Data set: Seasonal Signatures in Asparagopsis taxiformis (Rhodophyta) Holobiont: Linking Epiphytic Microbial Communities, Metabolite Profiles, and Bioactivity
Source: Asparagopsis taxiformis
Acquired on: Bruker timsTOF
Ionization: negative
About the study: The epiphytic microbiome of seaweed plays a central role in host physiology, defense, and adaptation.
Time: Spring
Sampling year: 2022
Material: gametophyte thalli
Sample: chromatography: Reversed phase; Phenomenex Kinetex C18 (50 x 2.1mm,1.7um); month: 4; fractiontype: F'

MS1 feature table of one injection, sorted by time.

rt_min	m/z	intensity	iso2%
0.42	180.8424	5.0e4	-
0.42	178.8445	5.0e4	-
0.44	145.0144	1.4e4	-
0.44	240.9007	1.3e4	-
0.47	276.7996	2.4e5	-
0.47	247.9793	1.5e5	-
0.47	230.8113	9.1e4	-
0.47	228.8134	9.1e4	-
0.47	182.8251	6.3e4	-
0.47	375.8916	5.7e4	-
0.47	180.8271	3.5e4	-
0.47	184.8230	3.2e4	-
0.47	141.0174	2.1e4	-
0.47	253.0932	1.9e4	-
0.47	246.8547	1.8e4	-
0.47	271.8444	1.8e4	-
0.47	199.9928	1.4e4	-
0.47	201.9908	1.3e4	-
0.47	284.7335	1.2e4	-
0.47	286.7318	1.1e4	-
0.47	116.9831	9.7e3	-
0.47	327.9057	8.7e3	-
0.47	254.8178	8.3e3	-
0.47	198.8686	7.9e3	-
0.47	329.9038	7.6e3	-
0.47	200.8663	7.3e3	-
0.47	196.8890	6.3e3	-
0.47	198.8867	6.1e3	-
0.50	126.9050	7.6e6	-
0.50	172.8431	4.4e6	48
0.50	170.8450	2.2e6	-
0.50	216.8330	1.0e6	106
0.50	220.8293	5.5e5	-
0.50	214.8350	5.2e5	-
0.50	380.7141	3.3e5	-
0.50	129.0557	2.7e5	-
0.50	262.8214	1.5e5	-
0.50	264.8192	1.4e5	-
0.50	131.0713	5.7e4	-
0.50	262.8387	5.3e4	-
0.50	128.8933	4.8e4	-
0.50	171.0663	4.2e4	-
0.50	179.0383	3.7e4	-
0.50	188.9055	3.2e4	-
0.50	260.8409	2.8e4	-
0.50	197.0489	2.6e4	-
0.50	264.8366	2.6e4	-
0.50	124.9914	2.3e4	-
0.50	117.0193	2.0e4	-
0.50	145.0507	1.9e4	-
0.50	103.0038	1.7e4	-
0.50	133.0870	1.6e4	-
0.50	195.0334	1.6e4	-
0.50	135.0302	1.4e4	-
0.50	147.0663	1.4e4	-
0.50	130.8906	1.2e4	-
0.50	142.9173	1.1e4	-
0.50	113.0243	1.1e4	-
0.50	233.0114	1.1e4	-
0.50	143.0714	1.1e4	-
0.50	113.0608	1.1e4	-
0.50	173.0819	1.1e4	-
0.50	175.0249	1.1e4	-
0.50	101.0244	1.1e4	-
0.50	115.0400	9.7e3	-
0.50	160.8430	9.5e3	-
0.50	140.9193	9.5e3	-
0.50	100.9881	8.6e3	-
0.50	143.0350	7.9e3	-
0.50	159.0299	7.6e3	-
0.50	346.9274	7.6e3	-
0.50	196.9109	7.3e3	-
0.50	213.1134	7.3e3	-
0.50	203.0200	7.2e3	-
0.50	117.0557	7.0e3	-
0.50	139.0056	6.9e3	-
0.50	115.0037	6.9e3	-
0.50	103.0402	6.6e3	-
0.50	238.8831	6.3e3	-
0.50	167.0363	6.2e3	-
0.50	162.8411	6.1e3	-
0.50	157.0508	6.1e3	-
0.50	366.7279	5.9e3	-
0.50	161.0458	5.8e3	-
0.50	182.9963	5.7e3	-
0.50	394.7218	5.6e3	-
0.50	148.9245	5.5e3	-
0.50	150.9227	5.4e3	-
0.50	111.0088	5.3e3	-
0.50	151.0386	5.0e3	-
0.50	118.9988	5.0e3	-
0.50	153.0204	4.9e3	-
0.50	183.0658	4.9e3	-
0.50	159.0662	4.7e3	-
0.50	125.0243	4.6e3	-
0.50	169.0497	4.6e3	-
0.50	187.0977	4.5e3	-
0.53	266.8177	8.0e4	-
0.53	181.0539	5.7e4	-
0.53	101.0608	5.7e4	-
0.53	121.0295	5.6e4	-
0.53	116.9286	3.5e4	-
0.53	115.0764	2.6e4	-
0.53	324.7546	2.5e4	-
0.53	326.7523	2.3e4	-
0.53	310.8076	2.2e4	-
0.53	197.1546	2.1e4	-
0.53	244.8281	1.7e4	-
0.53	213.9640	1.5e4	-
0.53	241.1447	1.4e4	-
0.53	281.1395	1.2e4	-
0.53	101.0972	1.2e4	-
0.53	171.1029	1.0e4	-
0.53	197.0821	1.0e4	-
0.53	217.0356	9.4e3	-
0.53	157.0870	9.4e3	-
0.53	155.0712	9.0e3	-
0.53	169.0871	8.8e3	-
0.53	242.8301	8.5e3	-
0.53	246.8259	8.3e3	-
0.53	185.0818	7.8e3	-
0.53	185.0093	7.7e3	-
0.53	322.7567	7.7e3	-
0.53	211.1340	7.5e3	-
0.53	328.7502	7.5e3	-
0.53	241.1082	6.6e3	-
0.53	125.0971	6.4e3	-
0.53	157.0140	6.3e3	-
0.53	145.0869	6.0e3	-
0.53	199.0247	6.0e3	-
0.53	207.0663	5.8e3	-
0.53	199.0612	5.5e3	-
0.53	296.9620	5.0e3	-
0.53	213.0766	4.8e3	-
0.53	199.0975	4.8e3	-
0.53	153.0553	4.5e3	-
0.56	118.9115	5.1e3	-
0.59	166.8976	6.8e3	-
0.61	226.8304	4.2e4	-
0.61	438.6498	5.4e3	-
0.71	358.8218	5.0e3	-
0.76	362.8177	5.0e3	-
0.78	360.8200	8.8e3	-
0.84	111.0452	2.1e4	-
1.73	217.0034	1.2e4	-
3.75	194.9061	9.4e3	-
4.04	222.9152	4.7e3	-
4.33	228.9321	6.5e3	-
4.40	334.8966	5.2e3	-
4.46	197.1548	8.6e3	-
4.47	241.1448	6.3e3	-
4.70	143.1078	1.9e4	-
4.79	242.1767	1.7e4	-
4.82	177.0924	8.4e3	-
4.87	321.1713	6.9e3	-
4.87	269.1399	4.8e3	-
4.98	236.0961	9.0e3	-
5.02	181.1598	5.8e3	-
5.06	181.1346	1.6e5	-
5.18	335.0515	2.3e4	-
5.18	379.0415	2.1e4	-
5.27	206.9501	6.0e3	-
5.31	239.0779	2.7e4	8
5.31	333.1458	5.4e3	-
5.35	341.1971	5.3e3	-
5.37	287.1865	7.1e3	-
5.37	335.1869	6.0e3	-
5.42	418.1999	6.3e4	4
5.42	422.7355	1.0e4	93
5.42	440.1820	4.6e3	-
5.44	157.1235	1.3e5	-
5.49	293.1762	1.2e5	2
5.49	236.1058	4.1e4	-
5.49	221.1549	2.5e4	-
5.49	315.1587	5.5e3	-
5.49	220.1468	4.5e3	-
5.51	164.0718	1.3e4	-
5.55	287.2232	1.3e4	-
5.55	309.1711	8.5e3	-
5.57	277.1811	1.9e4	-
5.59	500.6845	7.8e3	-
5.59	498.6861	5.1e3	-
5.59	189.0769	5.0e3	-
5.59	502.6827	4.6e3	-
5.62	305.1763	1.2e4	-
5.62	195.1028	9.7e3	-
5.70	195.1392	8.2e3	-
5.70	239.1292	6.9e3	-
5.70	439.2340	4.6e3	-
5.74	285.0885	1.4e4	-
5.77	325.1660	7.5e3	-
5.79	219.1393	6.5e5	1
5.81	431.0477	1.4e4	-
5.87	151.1130	5.3e3	-
5.94	578.5954	5.3e3	-
5.94	580.5934	4.7e3	-
5.96	188.9395	1.1e4	-
6.00	195.1392	2.1e4	-
6.00	239.1291	7.5e3	-
6.02	171.1391	8.0e4	-
6.02	185.1548	9.3e3	-
6.07	329.0779	4.8e3	-
6.09	301.2389	2.3e4	-
6.11	218.9315	7.5e4	-
6.11	618.6662	9.7e3	-
6.11	103.0038	9.2e3	-
6.11	620.6646	7.7e3	-
6.11	616.6687	6.0e3	-
6.13	331.1919	5.9e3	-
6.16	277.1813	3.0e5	2
6.16	732.9394	1.7e4	-
6.18	209.1548	4.9e3	-
6.22	206.1555	4.9e3	-
6.24	572.5028	1.9e4	-
6.24	570.5049	1.6e4	-
6.24	574.5011	1.5e4	-
6.24	318.7440	9.2e3	-
6.24	320.7418	8.8e3	-
6.24	265.1815	8.4e3	-
6.24	568.5067	6.0e3	-
6.24	576.4992	5.8e3	-
6.24	122.9677	5.2e3	-
6.28	277.1450	3.0e4	-
6.28	235.1217	1.9e4	-
6.28	221.1548	1.4e4	-
6.28	292.1922	6.2e3	-
6.28	205.1599	5.3e3	-
6.28	399.1204	4.7e3	-
6.31	666.5486	6.1e3	-
6.31	313.1813	6.1e3	-
6.33	664.5502	5.1e3	-
6.34	223.0284	8.8e3	-
6.34	239.0599	4.4e3	-
6.38	315.2545	8.5e4	3
6.38	337.2371	6.0e3	-
6.46	589.0323	2.1e4	-
6.46	276.7996	1.6e4	-
6.48	223.1341	1.7e4	-
6.48	267.1968	1.0e4	-
6.50	271.2280	4.8e3	-
6.53	185.1547	9.8e3	-
6.60	522.7448	5.2e3	-
6.60	520.7473	4.6e3	-
6.60	762.5053	4.5e3	-
6.64	445.1869	3.6e4	6
6.64	297.2436	6.8e3	-
6.64	265.1086	5.7e3	-
6.66	544.9669	7.8e3	-
6.68	297.1529	6.8e3	-
6.70	265.1481	5.3e4	4
6.71	778.3799	4.8e3	-
6.76	486.1668	9.8e3	-
6.76	409.2263	8.8e3	-
6.76	236.0930	6.1e3	-
6.78	269.2125	3.1e4	-
6.78	291.1989	9.9e3	-
6.78	129.0557	7.8e3	-
6.80	211.1340	3.1e5	1
6.80	167.1441	8.8e4	-
6.80	154.0636	5.2e4	-
6.83	323.1501	1.3e4	-
6.83	591.0476	1.1e4	-
6.83	315.1969	6.8e3	-
6.83	395.2437	5.0e3	-
6.87	359.1867	1.9e4	-
6.87	594.9639	5.2e3	-
6.89	247.1706	1.3e4	-
6.92	311.1691	2.1e4	-
6.92	281.2126	7.3e3	-
6.92	433.2592	4.9e3	-
6.94	293.2127	2.8e4	-
6.94	422.7386	5.7e3	-
6.94	424.7368	5.1e3	-
6.96	750.9057	4.9e3	-
6.98	309.1746	5.8e4	-
6.98	247.1343	7.6e3	-
6.98	257.1400	6.1e3	-
6.98	371.2080	5.2e3	-
7.00	317.2127	2.8e4	-
7.03	199.1706	9.7e5	1
7.03	344.8282	2.7e4	-
7.03	297.2438	1.3e4	-
7.03	305.2157	5.6e3	-
7.05	419.1069	1.3e4	-
7.05	397.1254	5.9e3	-
7.08	251.1291	5.2e3	-
7.10	389.2913	5.8e4	4
7.10	353.2009	4.0e4	8
7.10	470.7251	3.5e4	-
7.10	315.2545	2.3e4	-
7.10	449.3121	1.5e4	-
7.10	425.2675	1.0e4	35
7.10	411.2731	6.7e3	-
7.10	435.2965	5.9e3	-
7.10	337.2367	5.5e3	-
7.13	195.1392	5.4e3	-
7.15	445.1245	9.5e3	-
7.17	325.1848	2.2e4	6
7.17	467.1067	7.5e3	-
7.19	397.2269	2.1e4	-
7.19	714.9284	6.8e3	-
7.22	293.1792	3.6e4	-
7.24	421.2267	5.5e4	-
7.24	343.1918	4.6e4	-
7.24	361.0674	1.3e4	-
7.24	221.1549	1.2e4	-
7.24	283.2284	1.1e4	-
7.24	441.2532	1.1e4	-
7.24	335.2232	5.2e3	-
7.27	295.2284	3.1e4	-
7.27	249.1864	1.2e4	-
7.27	385.1367	6.4e3	-
7.27	387.1344	5.8e3	-
7.27	363.1539	4.9e3	-
7.29	485.2796	5.7e3	-
7.31	299.2598	1.8e4	-
7.35	195.1754	6.4e3	-
7.38	225.1863	8.1e3	-
7.38	359.8156	4.9e3	-
7.38	297.1713	4.6e3	-
7.42	339.2003	2.4e4	7
7.42	261.1863	1.1e4	-
7.42	180.0793	6.9e3	-
7.42	363.2177	5.7e3	-
7.44	401.3059	5.3e3	-
7.46	447.1405	1.1e4	-
7.48	469.1226	7.4e3	-
7.50	213.1862	1.9e4	-
7.50	606.9984	8.6e3	-
7.50	351.2539	5.4e3	-
7.53	337.2056	2.8e4	-
7.53	293.2128	6.1e3	-
7.55	423.1752	5.0e3	-
7.55	425.1736	4.6e3	-
7.55	461.1503	4.5e3	-
7.57	345.2074	9.2e3	-
7.59	337.2387	6.1e3	-
7.61	297.2441	5.1e4	-
7.61	377.1700	2.3e4	106
7.61	399.1520	1.4e4	98
7.61	275.2022	1.3e4	-
7.63	313.2389	1.2e4	-
7.66	473.2831	2.7e4	-
7.66	381.2317	1.7e4	-
7.66	129.0558	7.0e3	-
7.66	445.2243	6.6e3	-
7.69	251.2020	5.4e4	-
7.69	319.2284	2.1e4	-
7.69	507.1385	1.4e4	43
7.69	321.2439	1.0e4	-
7.69	471.1621	7.6e3	-
7.69	531.1833	6.2e3	-
7.73	425.2580	1.1e4	-
7.75	299.2022	1.7e5	3
7.77	289.1813	7.5e3	-
7.77	321.2106	4.8e3	-
7.79	609.0142	8.7e3	34
7.79	469.2842	5.4e3	-
7.79	451.1894	5.2e3	-
7.79	449.1913	5.1e3	-
7.83	447.1386	9.0e3	-
7.83	425.1562	5.8e3	-
7.83	263.1659	4.4e3	-
7.84	487.1655	6.4e3	29
7.87	239.2021	1.6e4	-
7.87	233.1550	1.5e4	-
7.87	415.3221	1.4e4	-
7.87	416.8862	9.7e3	-
7.89	255.2334	6.6e4	-
7.89	433.2597	1.4e4	-
7.89	295.2284	1.0e4	-
7.89	341.2701	7.8e3	-
7.89	309.2442	6.5e3	-
7.92	339.2182	2.1e4	-
7.92	249.1862	5.8e3	-
7.92	419.2805	5.0e3	-
7.96	301.2176	2.4e5	3
7.96	257.2280	1.0e4	-
7.96	376.2134	4.9e3	-
7.98	227.2019	9.1e5	1
8.00	323.2594	6.4e3	-
8.02	253.2175	2.6e4	-
8.02	337.2021	6.5e3	-
8.07	277.2178	4.8e4	-
8.07	627.2969	1.8e4	-
8.07	411.1406	4.9e3	-
8.10	370.3329	1.3e5	-
8.10	430.3541	8.3e4	-
8.10	406.3095	2.6e4	33
8.10	416.3383	2.1e4	-
8.10	392.3146	1.5e4	-
8.10	393.2652	4.9e3	-
8.13	347.0514	1.1e4	-
8.13	521.3705	7.8e3	-
8.13	491.3202	6.3e3	-
8.13	327.2909	5.7e3	-
8.13	551.3446	4.6e3	-
8.18	477.3429	6.5e3	-
8.18	563.2957	5.5e3	104
8.21	489.1814	8.8e4	25
